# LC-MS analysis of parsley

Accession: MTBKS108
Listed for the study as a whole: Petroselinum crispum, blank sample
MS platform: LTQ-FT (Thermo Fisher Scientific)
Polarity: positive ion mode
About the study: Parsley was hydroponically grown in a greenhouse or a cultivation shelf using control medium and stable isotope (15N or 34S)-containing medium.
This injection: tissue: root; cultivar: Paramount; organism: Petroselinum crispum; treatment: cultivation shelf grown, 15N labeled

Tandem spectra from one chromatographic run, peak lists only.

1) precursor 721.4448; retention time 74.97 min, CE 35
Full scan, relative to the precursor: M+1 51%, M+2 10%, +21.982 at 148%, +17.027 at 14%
above 60% of base peak: 703.611 / 410.327 | 25-60%: 702.438 / 571.989 / 572.873 / 573.626 / 644.647 / 591.483 | 5-25%: 411.272 / 589.644 / 485.694 / 409.335 / 468.490 / 688.910 / 704.920 / 585.026 / 359.419 / 355.396 / 509.087 / 569.106 / 647.719 / 375.267 / 341.166 / 590.578 / 479.587 / 549.519 / 345.422 / 527.349 / 361.271 / 677.463 / 676.022 / 441.853 / 651.579 / 617.547 / 447.454 / 404.393

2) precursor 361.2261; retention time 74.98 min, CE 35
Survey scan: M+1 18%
above 60% of base peak: 343.290 | 25-60%: 301.245 / 273.329 | 5-25%: 325.243 / 149.052 / 207.072 / 283.161 / 195.047 / 191.152 | below 5%: 189.027 / 315.373 / 277.280 / 259.252 / 173.133 / 297.279 / 175.011 / 193.073 / 231.241 / 289.336 / 241.231 / 209.138 / 217.213 / 161.103 / 263.227 / 151.071 / 135.106 / 147.105 / 185.095 / 245.294 / 213.079 / 247.183 / 203.166 / 130.973 / 162.948 / 165.087 / 255.220

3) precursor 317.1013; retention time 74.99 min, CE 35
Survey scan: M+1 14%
above 60% of base peak: 233.047 | 5-25%: 232.218 / 231.078

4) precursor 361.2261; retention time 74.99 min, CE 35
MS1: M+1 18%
above 60% of base peak: 343.314 | 25-60%: 301.216 / 273.229 / 344.314 | 5-25%: 325.269 / 149.020 / 302.248 / 283.212 / 207.099 / 173.060 / 191.186 / 315.282 / 189.110 / 195.074 | below 5%: 326.304 / 277.291 / 259.315 / 217.241 / 193.148 / 289.356 / 175.127 / 209.127 / 163.160 / 297.208 / 255.259 / 146.976 / 231.200 / 241.201 / 161.067 / 135.043 / 177.055 / 281.224 / 291.321 / 235.261 / 203.177 / 261.236

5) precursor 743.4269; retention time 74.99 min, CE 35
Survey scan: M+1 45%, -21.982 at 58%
above 60% of base peak: 383.266 | 5-25%: 725.670 / 724.963 | below 5%: 384.246 / 683.617 / 407.418 / 563.622 / 485.426

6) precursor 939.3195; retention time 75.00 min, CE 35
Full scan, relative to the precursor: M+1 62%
above 60% of base peak: 696.465 / 608.527 / 680.234 / 920.639 / 359.396 | 25-60%: 874.478 / 893.822 / 669.407 / 578.342 / 681.333 / 515.071 / 878.632 / 794.673 / 872.669 / 629.473 / 850.190 / 532.142 / 560.055 / 855.119 / 389.250 / 756.224 / 444.458 / 777.622 / 921.687 / 772.234 / 879.936 / 760.740 / 481.196 / 452.182 | 5-25%: 731.005 / 586.486 / 677.406 / 424.510 / 628.430 / 662.588 / 908.017

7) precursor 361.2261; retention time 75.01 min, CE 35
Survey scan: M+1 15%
above 60% of base peak: 343.255 | 25-60%: 301.258 | 5-25%: 273.250 / 325.325 / 207.113 / 149.024 / 283.330 | below 5%: 195.137 / 191.124 / 315.385 / 189.039 / 193.146 / 173.122 / 297.301 / 277.245 / 259.314 / 231.153 / 344.370 / 217.212 / 175.169 / 177.134 / 261.309 / 161.033 / 185.208 / 134.998 / 163.107 / 289.247 / 245.215 / 203.194 / 209.217 / 241.277 / 302.324

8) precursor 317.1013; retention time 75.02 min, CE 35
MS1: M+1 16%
above 60% of base peak: 233.073 | 5-25%: 232.179 / 231.051

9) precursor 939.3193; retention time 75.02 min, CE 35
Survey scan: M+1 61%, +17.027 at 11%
above 60% of base peak: 920.332 / 818.392 / 799.889 | 25-60%: 896.401 / 790.714 / 879.463 / 578.085 / 921.090 / 895.681 / 772.416 / 656.308 / 868.643 / 582.407 / 807.792 / 788.269 / 808.641 / 801.406 / 730.087 / 793.581 / 819.330 / 892.229 / 763.490 | 5-25%: 695.831 / 921.747 / 407.233 / 392.418 / 781.470 / 465.205 / 561.150 / 875.323 / 543.652 / 867.696 / 575.161 / 791.446 / 836.459 / 630.484

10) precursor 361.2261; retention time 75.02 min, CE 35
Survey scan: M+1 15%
above 60% of base peak: 343.274 | 25-60%: 301.267 / 344.357 / 273.211 | 5-25%: 302.224 / 149.049 / 325.246 / 207.121 / 283.263 / 195.124 / 274.292 / 315.321 / 189.120 | below 5%: 191.113 / 326.308 / 193.133 / 173.107 / 259.280 / 277.211 / 297.198 / 147.034 / 175.004 / 231.100 / 135.102 / 289.278 / 177.087 / 217.186 / 219.194 / 209.177 / 317.241 / 247.235 / 284.293 / 241.174 / 233.255 / 208.180 / 163.201

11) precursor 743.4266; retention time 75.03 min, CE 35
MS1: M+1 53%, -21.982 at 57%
above 60% of base peak: 383.329 | 5-25%: 382.676 / 725.436 / 724.452 | below 5%: 683.483 / 407.427 / 373.184 / 613.384 / 697.537 / 699.609 / 485.305 / 381.445 / 707.578 / 706.973 / 567.486 / 655.027 / 413.343 / 512.393 / 273.016 / 480.113 / 445.424 / 527.091 / 356.408 / 403.358 / 617.766 / 376.084 / 379.087 / 441.295 / 471.386 / 584.064 / 693.644 / 352.103 / 484.541 / 728.360 / 323.322 / 563.127

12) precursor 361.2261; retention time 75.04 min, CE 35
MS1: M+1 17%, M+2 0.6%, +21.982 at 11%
above 60% of base peak: 343.255 | 25-60%: 301.210 | 5-25%: 273.276 / 325.285 / 207.024 / 149.098 / 283.298 | below 5%: 189.019 / 315.289 / 195.150 / 191.158 / 173.025 / 297.255 / 277.277 / 175.140 / 217.251 / 259.310 / 289.241 / 193.143 / 231.152 / 255.272 / 344.369 / 177.070 / 147.078 / 209.192 / 161.112 / 245.214 / 241.227 / 151.130 / 221.116 / 262.965 / 219.118 / 135.058 / 333.301 / 257.190 / 163.016

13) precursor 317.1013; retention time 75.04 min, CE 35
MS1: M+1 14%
above 60% of base peak: 233.063 | 5-25%: 232.192 / 231.078

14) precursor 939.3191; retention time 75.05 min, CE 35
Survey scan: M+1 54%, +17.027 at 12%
above 60% of base peak: 921.461 / 808.706 / 818.413 / 772.357 / 920.416 / 736.122 / 578.261 | 25-60%: 627.478 / 622.331 / 790.517 / 680.316 / 705.831 / 457.436 / 773.575 / 628.651 / 629.512 / 612.771 / 865.837 / 577.437 / 681.383 / 903.789 / 800.039 / 650.625 / 759.343 / 740.597 / 864.717 | 5-25%: 902.560 / 325.312 / 854.773 / 374.351 / 713.457 / 355.365 / 863.763 / 733.163 / 564.579 / 635.515

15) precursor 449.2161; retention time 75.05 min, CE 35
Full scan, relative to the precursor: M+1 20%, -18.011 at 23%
above 60% of base peak: 431.246 | 25-60%: 399.273 / 371.163 | 5-25%: 381.273 / 413.295 / 245.156 / 329.215 / 353.205 / 339.306 / 389.256 | below 5%: 311.319 / 335.329 / 417.277 / 321.294 / 327.303 / 331.284 / 363.268 / 325.178 / 355.347 / 351.180 / 357.249 / 343.209 / 269.249 / 155.051 / 395.388 / 293.284 / 291.290 / 361.392 / 297.235 / 197.109 / 283.268 / 341.248 / 227.080 / 231.106 / 255.208 / 299.318

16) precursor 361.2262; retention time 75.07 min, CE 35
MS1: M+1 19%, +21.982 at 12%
above 60% of base peak: 343.320 | 25-60%: 301.215 / 273.304 | 5-25%: 325.244 / 207.151 / 149.015 / 283.199 | below 5%: 315.239 / 191.180 / 195.079 / 189.095 / 173.083 / 277.285 / 217.228 / 259.303 / 289.202 / 193.044 / 231.199 / 184.987 / 146.930 / 163.079 / 243.276 / 175.119 / 151.064 / 202.984 / 235.236 / 245.239 / 241.101 / 247.259 / 263.270 / 255.227 / 233.222 / 161.034 / 194.201 / 261.269 / 209.233

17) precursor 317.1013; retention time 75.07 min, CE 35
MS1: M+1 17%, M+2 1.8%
above 60% of base peak: 233.079 | 5-25%: 232.216 / 231.053

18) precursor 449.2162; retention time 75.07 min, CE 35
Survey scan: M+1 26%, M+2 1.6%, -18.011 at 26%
above 60% of base peak: 431.243 | 25-60%: 399.384 | 5-25%: 371.184 / 381.267 / 413.210 / 245.186 / 339.285 / 329.235 / 353.257 / 389.318 | below 5%: 321.311 / 331.278 / 311.228 / 343.200 / 395.322 / 363.311 / 259.257 / 335.360 / 154.957 / 327.256 / 355.280 / 417.196 / 351.243 / 325.218 / 197.102 / 341.257 / 177.180 / 279.164 / 269.178 / 287.186 / 293.170 / 299.230 / 237.087 / 213.186 / 297.321 / 403.268

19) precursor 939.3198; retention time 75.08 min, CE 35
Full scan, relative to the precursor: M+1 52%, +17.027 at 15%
above 60% of base peak: 920.601 / 819.450 / 878.665 / 808.515 / 652.389 | 25-60%: 879.494 / 790.621 / 679.543 / 809.603 / 782.906 / 902.527 / 560.464 / 619.525 / 707.469 / 691.681 / 876.522 / 484.725 / 743.551 / 686.417 / 607.483 / 776.299 / 877.166 / 676.646 / 681.122 / 491.513 / 394.325 | 5-25%: 561.411 / 737.250 / 517.511 / 633.715 / 637.025 / 875.365 / 435.253 / 842.308 / 820.664 / 715.492

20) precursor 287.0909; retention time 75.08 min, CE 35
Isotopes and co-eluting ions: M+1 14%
above 60% of base peak: 202.990 | below 5%: 201.064

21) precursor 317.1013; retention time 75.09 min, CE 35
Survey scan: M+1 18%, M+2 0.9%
above 60% of base peak: 233.064 | 5-25%: 232.222 / 231.066

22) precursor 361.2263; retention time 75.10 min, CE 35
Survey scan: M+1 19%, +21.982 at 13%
above 60% of base peak: 343.259 | 25-60%: 301.172 | 5-25%: 273.206 / 325.258 / 207.117 / 149.113 / 283.245 | below 5%: 195.083 / 189.100 / 277.296 / 173.124 / 315.331 / 190.996 / 193.025 / 175.089 / 217.072 / 297.271 / 289.293 / 344.328 / 281.293 / 259.289 / 147.184 / 257.244 / 209.123 / 302.149 / 177.133 / 219.211 / 247.303 / 263.039 / 135.117 / 185.222 / 287.268 / 261.300 / 233.097 / 299.241 / 163.079

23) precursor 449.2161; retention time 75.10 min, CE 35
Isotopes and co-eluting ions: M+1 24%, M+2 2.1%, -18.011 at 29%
above 60% of base peak: 431.266 | 25-60%: 399.284 | 5-25%: 371.162 / 381.334 / 245.185 / 389.319 / 329.364 / 413.264 / 339.263 / 353.332 | below 5%: 311.314 / 321.361 / 363.353 / 327.258 / 355.362 / 325.345 / 395.333 / 343.409 / 335.364 / 155.049 / 341.376 / 269.243 / 259.307 / 351.321 / 417.325 / 241.177 / 251.184 / 197.027 / 177.043 / 237.204 / 293.303 / 361.345 / 281.249 / 299.269 / 219.234 / 365.393

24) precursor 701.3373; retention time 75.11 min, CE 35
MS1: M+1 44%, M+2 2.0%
above 60% of base peak: 553.475 / 391.336 | 25-60%: 571.408 / 425.381 | 5-25%: 552.857 / 625.379 / 277.172 / 570.753 / 311.212 / 683.527 / 373.378 / 407.380 | below 5%: 467.247 / 276.174 / 235.152 / 682.660 / 535.555 / 392.484 / 554.538 / 223.024 / 239.181 / 607.185 / 293.206 / 657.719 / 363.291 / 261.284 / 423.460 / 257.315 / 655.397 / 314.911 / 247.221 / 225.184 / 279.245 / 547.464 / 403.211 / 265.285

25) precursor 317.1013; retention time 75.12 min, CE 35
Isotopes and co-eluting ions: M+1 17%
above 60% of base peak: 233.078 | 5-25%: 231.054 / 232.193

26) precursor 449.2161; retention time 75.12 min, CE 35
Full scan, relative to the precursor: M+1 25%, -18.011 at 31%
above 60% of base peak: 431.240 | 25-60%: 399.290 | 5-25%: 371.156 / 245.243 / 381.318 / 329.234 / 413.358 / 353.263 / 389.253 / 339.285 | below 5%: 363.290 / 335.229 / 321.149 / 331.347 / 311.223 / 327.182 / 355.276 / 325.220 / 341.307 / 395.369 / 343.355 / 259.287 / 155.093 / 223.068 / 417.260 / 357.224 / 297.258 / 351.327 / 241.119 / 269.152 / 203.061 / 271.208 / 265.024 / 403.308 / 197.077 / 287.137

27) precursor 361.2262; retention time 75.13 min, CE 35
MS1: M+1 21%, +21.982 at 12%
above 60% of base peak: 343.274 | 25-60%: 301.231 / 273.219 | 5-25%: 325.305 / 149.044 / 207.177 / 283.268 / 195.150 | below 5%: 277.269 / 189.091 / 191.183 / 217.051 / 259.271 / 193.142 / 173.037 / 175.044 / 344.266 / 289.308 / 231.239 / 177.088 / 257.325 / 255.094 / 147.096 / 209.150 / 161.106 / 296.820 / 241.256 / 265.255 / 274.309 / 185.173 / 135.148 / 213.154 / 203.187 / 219.256 / 243.266 / 163.150

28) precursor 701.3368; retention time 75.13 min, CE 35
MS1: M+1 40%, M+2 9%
above 60% of base peak: 553.357 / 391.357 | 25-60%: 571.420 / 425.313 | 5-25%: 625.534 / 277.185 / 311.210 / 683.541 / 449.355 / 235.097 / 373.419 | below 5%: 570.256 / 682.726 / 223.085 / 407.502 / 276.142 / 239.209 / 423.398 / 535.516 / 554.559 / 657.544 / 363.297 / 426.254 / 665.602 / 639.581 / 607.543 / 507.392 / 467.401 / 291.178 / 521.375

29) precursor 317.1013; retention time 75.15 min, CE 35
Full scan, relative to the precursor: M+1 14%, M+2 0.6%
above 60% of base peak: 233.061 | 5-25%: 232.164 / 231.054

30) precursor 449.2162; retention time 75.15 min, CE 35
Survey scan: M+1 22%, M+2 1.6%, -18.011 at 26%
above 60% of base peak: 431.217 | 25-60%: 399.283 | 5-25%: 371.373 / 381.299 / 413.328 / 245.168 / 353.256 / 339.227 / 329.204 / 389.199 | below 5%: 335.281 / 321.311 / 370.742 / 363.297 / 325.355 / 395.364 / 331.287 / 327.324 / 351.271 / 311.289 / 355.326 / 343.307 / 297.261 / 341.229 / 197.059 / 155.008 / 177.145 / 269.207 / 293.235 / 309.298 / 213.040 / 255.171 / 203.144 / 265.183 / 227.197 / 223.064

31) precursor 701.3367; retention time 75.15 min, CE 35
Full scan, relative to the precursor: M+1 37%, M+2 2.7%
above 60% of base peak: 553.444 / 391.314 | 25-60%: 571.453 / 425.338 | 5-25%: 552.775 / 625.391 / 277.096 / 683.435 / 570.615 / 311.159 / 373.330 | below 5%: 407.356 / 223.169 / 423.447 / 682.419 / 467.338 / 239.102 / 449.303 / 235.163 / 535.424 / 463.327 / 392.362 / 261.280 / 237.208 / 310.247 / 431.456 / 279.283 / 554.537 / 291.307 / 265.215 / 415.239 / 607.500 / 293.123

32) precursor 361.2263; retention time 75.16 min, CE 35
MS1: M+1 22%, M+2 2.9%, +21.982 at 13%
above 60% of base peak: 343.243 | 25-60%: 301.250 | 5-25%: 273.239 / 325.197 / 207.156 / 149.120 / 283.258 / 194.997 / 191.149 | below 5%: 257.221 / 189.018 / 315.326 / 277.247 / 259.266 / 193.047 / 297.262 / 173.149 / 175.055 / 289.352 / 217.175 / 231.260 / 177.078 / 281.254 / 209.266 / 163.159 / 344.331 / 263.255 / 161.129 / 241.283 / 299.269 / 261.190 / 185.033 / 229.279 / 147.060 / 235.222 / 219.208

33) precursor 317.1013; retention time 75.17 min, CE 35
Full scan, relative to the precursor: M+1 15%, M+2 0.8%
above 60% of base peak: 233.048 | 5-25%: 231.065 / 232.022

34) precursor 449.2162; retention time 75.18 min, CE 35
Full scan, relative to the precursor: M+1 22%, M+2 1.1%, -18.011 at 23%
above 60% of base peak: 431.247 | 25-60%: 399.293 | 5-25%: 371.233 / 245.190 / 381.251 / 339.168 / 329.211 / 353.145 / 413.478 / 389.328 | below 5%: 335.355 / 259.310 / 363.321 / 331.316 / 327.322 / 321.258 / 311.254 / 395.292 / 269.151 / 325.293 / 355.356 / 357.182 / 241.235 / 412.836 / 293.200 / 417.325 / 341.365 / 257.283 / 155.078 / 221.029 / 351.281 / 287.342 / 219.224 / 177.184 / 307.374 / 295.246

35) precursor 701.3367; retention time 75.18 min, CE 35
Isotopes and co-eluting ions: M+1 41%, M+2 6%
above 60% of base peak: 553.398 / 391.330 | 25-60%: 571.378 / 425.418 | 5-25%: 625.489 / 277.160 / 683.638 / 552.438 / 449.375 / 373.401 / 570.492 | below 5%: 311.201 / 407.423 / 239.248 / 467.239 / 235.025 / 276.066 / 223.233 / 682.867 / 657.339 / 392.400 / 201.092 / 624.544 / 423.309 / 353.274 / 554.504 / 415.206 / 237.215 / 279.182 / 293.181 / 607.462 / 397.334 / 310.106 / 363.241 / 535.603 / 521.395

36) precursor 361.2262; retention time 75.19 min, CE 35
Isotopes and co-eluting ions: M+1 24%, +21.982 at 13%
above 60% of base peak: 343.251 | 25-60%: 301.242 | 5-25%: 273.288 / 325.242 / 207.086 / 149.018 / 283.247 | below 5%: 257.233 / 315.254 / 195.094 / 277.214 / 297.312 / 193.007 / 231.262 / 189.172 / 172.955 / 175.134 / 191.052 / 259.203 / 289.349 / 217.223 / 147.044 / 134.978 / 255.305 / 245.093 / 177.089 / 209.236 / 243.297 / 185.157 / 163.110 / 161.090 / 302.295 / 300.152 / 281.305

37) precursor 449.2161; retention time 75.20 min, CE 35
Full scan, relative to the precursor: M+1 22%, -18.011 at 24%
above 60% of base peak: 431.259 | 25-60%: 399.309 | 5-25%: 371.191 / 381.331 / 245.248 / 329.296 / 353.142 / 413.322 / 339.314 / 389.319 / 311.234 | below 5%: 325.307 / 331.341 / 335.310 / 321.290 / 259.177 / 363.306 / 327.316 / 355.286 / 155.001 / 343.255 / 395.372 / 197.049 / 417.245 / 287.238 / 351.204 / 357.246 / 341.155 / 269.190 / 223.106 / 361.334 / 265.152 / 219.213 / 255.191 / 299.186 / 403.371

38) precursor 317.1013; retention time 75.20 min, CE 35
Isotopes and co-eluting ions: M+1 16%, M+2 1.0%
above 60% of base peak: 233.054 | 5-25%: 231.097 / 232.002

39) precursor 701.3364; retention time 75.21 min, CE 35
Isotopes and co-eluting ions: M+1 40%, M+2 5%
above 60% of base peak: 391.362 / 553.453 | 25-60%: 571.385 / 425.319 | 5-25%: 552.723 / 277.182 / 625.475 / 683.638 / 570.440 / 624.799 / 311.253 / 373.448 | below 5%: 449.321 / 682.695 / 407.356 / 223.115 / 467.333 / 235.083 / 392.354 / 239.190 / 310.358 / 607.489 / 293.161 / 363.399 / 535.472 / 237.218 / 261.106 / 265.264 / 201.133 / 423.368 / 279.229 / 233.999 / 477.483 / 225.214 / 657.612 / 521.349

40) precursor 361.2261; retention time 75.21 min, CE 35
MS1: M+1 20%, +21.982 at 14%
above 60% of base peak: 343.233 | 25-60%: 301.340 | 5-25%: 273.246 / 325.324 / 148.983 / 207.202 / 257.194 / 283.181 / 300.672 | below 5%: 315.358 / 195.153 / 277.226 / 191.140 / 173.120 / 189.163 / 259.245 / 297.169 / 193.168 / 209.145 / 231.185 / 177.068 / 135.032 / 217.152 / 289.308 / 175.052 / 261.107 / 203.185 / 281.200 / 245.247 / 163.090 / 219.185 / 247.221 / 255.317 / 319.301
